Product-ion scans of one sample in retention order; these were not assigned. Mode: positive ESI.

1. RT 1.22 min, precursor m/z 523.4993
	193.240,36
	225.084,99
	242.958,26
	280.085,98
	284.053,78
	297.116,93
	298.115,100
	299.021,46
	302.897,53
	330.980,4
	383.053,35
	434.991,46
	504.428,34

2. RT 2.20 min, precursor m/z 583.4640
	221.897,3
	251.991,7
	302.927,100
	303.815,2
	304.040,14
	304.890,15
	322.959,3
	351.709,3
	428.960,2
	523.022,6
	545.897,2
	553.992,3
	557.053,4
	566.021,1
	567.085,2

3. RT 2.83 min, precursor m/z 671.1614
	332.803,43
	342.834,28
	346.841,100
	369.042,43
	378.812,19
	415.928,45
	489.819,33
	492.377,18
	495.053,32
	508.991,36
	593.365,26
	597.084,20
	598.119,25
	613.741,20
	623.899,18
	635.118,23
	654.022,18
	654.214,25

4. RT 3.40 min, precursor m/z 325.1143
	152.897,8
	189.927,12
	226.804,26
	232.804,20
	305.865,24
	306.892,100
	307.018,24
	307.895,9
	308.272,18

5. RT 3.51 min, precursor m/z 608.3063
	229.959,3
	251.996,4
	267.944,5
	272.185,3
	292.951,5
	294.869,3
	304.991,3
	311.994,100
	312.993,30
	322.866,3
	324.866,10
	336.926,7
	337.852,6
	339.017,3
	345.772,2
	458.991,3
	590.088,11
	591.168,7

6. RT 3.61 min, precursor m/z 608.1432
	290.865,8
	300.864,9
	311.901,100
	313.002,17
	313.927,9
	329.959,9
	330.957,15
	340.928,26
	354.803,12
	381.178,12
	382.772,10
	405.209,11
	416.792,8
	440.898,16
	464.273,14
	588.197,18
	590.209,9
	591.011,17

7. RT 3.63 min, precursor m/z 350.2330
	106.147,10
	108.013,7
	131.143,6
	160.991,11
	173.209,6
	181.991,11
	187.897,8
	195.959,5
	199.854,8
	232.053,10
	278.121,12
	290.084,11
	291.147,8
	303.945,15
	318.866,6
	322.001,26
	332.054,100
	332.920,8

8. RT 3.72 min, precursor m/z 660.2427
	350.042,31
	362.894,28
	378.892,25
	393.846,24
	419.896,52
	447.880,44
	465.897,43
	508.960,25
	525.928,100
	526.922,52
	551.935,86
	552.952,26
	567.942,49
	568.957,35
	583.972,33
	585.942,42
	611.019,48
	623.999,34

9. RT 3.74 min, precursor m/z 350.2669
	116.052,5
	119.052,3
	166.959,13
	201.053,9
	203.959,11
	208.022,18
	214.147,6
	275.042,1
	278.051,18
	279.084,9
	290.023,3
	321.983,34
	323.173,3
	330.863,6
	331.957,100
	332.947,25

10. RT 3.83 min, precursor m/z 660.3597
	320.884,29
	393.823,30
	396.850,24
	419.870,67
	447.932,43
	448.919,22
	465.905,75
	508.908,29
	525.975,100
	526.941,70
	551.974,89
	567.954,70
	569.054,32
	584.007,27
	584.985,24
	611.078,33
	611.992,30
	624.039,37

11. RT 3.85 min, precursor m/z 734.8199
	350.919,3
	360.897,5
	361.975,2
	362.900,4
	376.925,9
	377.994,2
	378.933,100
	379.948,10
	394.900,9
	586.979,2
	601.258,2
	659.112,4
	659.522,3
	660.044,87
	661.005,32
	662.033,3
	674.105,2
	716.250,2

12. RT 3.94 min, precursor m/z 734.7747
	376.952,10
	378.888,52
	379.911,8
	394.842,8
	428.055,5
	587.020,3
	613.033,5
	617.021,5
	640.969,3
	659.057,6
	659.569,5
	660.017,100
	660.427,5
	661.055,22
	661.854,8
	715.049,6
	717.135,8
	718.221,3

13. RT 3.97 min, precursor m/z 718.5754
	357.835,13
	360.906,64
	362.878,61
	364.953,25
	376.904,21
	378.878,100
	380.895,21
	392.882,20
	394.937,22
	395.870,10
	400.772,11
	412.159,21
	572.177,14
	574.293,58
	575.200,19
	586.928,13
	683.141,13
	700.129,11

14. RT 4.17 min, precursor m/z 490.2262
	162.959,12
	186.990,11
	214.834,17
	235.928,9
	299.116,17
	307.147,6
	311.686,14
	311.940,100
	313.107,25
	321.084,8
	325.241,10
	353.897,23
	435.928,13
	454.772,8
	470.922,6
	472.022,27
	473.053,7
	473.991,10

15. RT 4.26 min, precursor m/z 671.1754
	289.928,4
	322.927,5
	323.867,5
	346.961,100
	347.941,22
	414.397,4
	420.843,6
	441.760,5
	457.789,7
	458.883,8
	486.963,4
	487.695,11
	488.017,9
	489.091,4
	490.855,4
	563.001,4
	634.806,5
	654.068,4

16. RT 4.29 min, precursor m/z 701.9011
	201.842,11
	317.886,10
	335.856,5
	361.905,4
	377.797,6
	393.856,7
	449.792,21
	450.830,7
	451.793,100
	452.856,20
	501.809,18
	517.845,7
	519.016,5
	519.907,7
	665.107,5
	682.725,4
	683.190,6
	684.155,5

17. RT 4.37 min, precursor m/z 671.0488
	307.865,29
	344.882,44
	346.945,96
	348.023,51
	361.022,26
	369.961,27
	405.846,49
	418.886,31
	462.181,37
	471.960,26
	485.961,31
	487.038,55
	487.975,100
	488.993,67
	618.307,29
	627.019,29
	651.153,65
	654.178,27

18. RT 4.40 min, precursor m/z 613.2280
	291.035,14
	312.006,100
	312.982,14
	344.814,24
	346.987,91
	347.974,18
	400.379,21
	520.084,21
	540.432,18
	552.179,21
	552.928,20
	566.116,15
	575.077,15
	578.928,28
	594.078,20
	595.229,17
	596.232,20
	597.057,13

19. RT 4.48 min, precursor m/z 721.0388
	381.051,4
	394.131,15
	395.233,4
	396.070,8
	397.896,6
	412.104,71
	413.162,24
	414.109,30
	415.149,7
	574.268,100
	575.244,61
	576.240,97
	577.239,23
	625.004,4
	662.069,4
	701.138,8
	704.422,19
	705.229,6

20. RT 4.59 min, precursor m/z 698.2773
	344.990,3
	565.073,4
	583.027,11
	584.011,8
	584.995,1
	609.111,5
	609.345,2
	610.169,2
	611.053,100
	611.981,37
	640.993,6
	641.239,1
	642.027,2
	650.059,3

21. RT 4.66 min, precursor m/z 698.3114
	344.949,3
	374.988,2
	523.082,2
	524.027,2
	565.013,4
	566.063,2
	582.974,10
	583.991,6
	609.134,3
	610.139,2
	611.054,100
	612.018,42
	613.029,2
	640.714,2
	641.064,6
	641.958,2
	650.065,2
	668.085,2

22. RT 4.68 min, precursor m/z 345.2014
	128.084,19
	131.047,3
	198.958,10
	217.109,2
	228.772,10
	257.013,100
	257.954,21
	284.865,5
	286.856,1
	287.772,13
	288.928,12
	300.771,3
	314.896,5
	316.893,1
	324.897,5

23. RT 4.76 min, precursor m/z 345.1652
	171.925,7
	182.866,25
	194.927,19
	200.003,44
	256.952,100
	270.741,24
	282.169,30
	284.833,12
	307.143,10
	341.822,4

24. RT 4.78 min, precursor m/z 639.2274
	262.890,6
	305.866,7
	314.991,6
	316.978,11
	476.981,12
	500.965,25
	518.968,100
	519.973,52
	550.728,7
	566.072,34
	579.049,37
	579.994,7
	581.063,14
	582.935,59
	597.076,8
	603.112,8
	607.261,9
	621.180,8

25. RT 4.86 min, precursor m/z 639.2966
	272.999,100
	302.959,20
	341.804,12
	374.928,13
	388.906,44
	390.012,13
	471.803,23
	519.098,52
	519.973,31
	554.053,15
	559.210,16
	564.148,13
	564.806,13
	570.622,14
	580.971,49
	582.973,85
	603.063,25
	621.200,23

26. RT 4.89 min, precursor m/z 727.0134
	290.824,16
	342.905,27
	358.927,18
	359.900,26
	360.888,83
	374.905,91
	375.889,20
	388.841,55
	390.712,21
	433.800,19
	443.945,18
	465.926,26
	565.041,23
	611.031,100
	638.944,20
	707.172,26
	708.320,20
	709.194,22

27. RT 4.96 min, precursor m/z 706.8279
	366.168,1
	367.108,2
	380.142,6
	381.135,1
	398.145,35
	399.180,13
	400.253,2
	426.200,1
	440.166,1
	560.277,100
	561.276,44
	562.262,9

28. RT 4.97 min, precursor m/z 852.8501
	380.201,1
	398.159,22
	399.101,9
	399.225,2
	400.143,2
	408.971,1
	485.061,2
	487.176,2
	561.305,4
	580.836,2
	670.183,1
	706.417,100
	707.399,67
	708.423,27
	709.454,2
	795.115,2
	833.323,1
	835.225,2

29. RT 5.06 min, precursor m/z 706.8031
	366.193,2
	367.134,3
	380.055,4
	398.146,35
	399.139,12
	400.163,1
	560.262,100
	561.236,36
	561.389,5
	562.228,8
	704.415,4
	705.249,1

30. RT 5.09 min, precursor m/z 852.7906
	398.029,4
	398.194,2
	561.031,2
	583.988,3
	600.139,2
	600.968,4
	601.173,4
	602.102,100
	603.060,28
	604.077,4
	706.402,16
	707.378,12
	708.329,3
	709.344,2
	791.157,2
	804.695,2
	805.195,3
	833.082,3

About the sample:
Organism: Fungi
MS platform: amaZon X
Preparation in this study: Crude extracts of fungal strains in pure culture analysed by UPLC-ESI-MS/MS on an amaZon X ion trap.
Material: crude extract of pure fungal culture
Setting: root endosphere isolate
Method: UPLC-ESI-MS/MS, amaZon X
Data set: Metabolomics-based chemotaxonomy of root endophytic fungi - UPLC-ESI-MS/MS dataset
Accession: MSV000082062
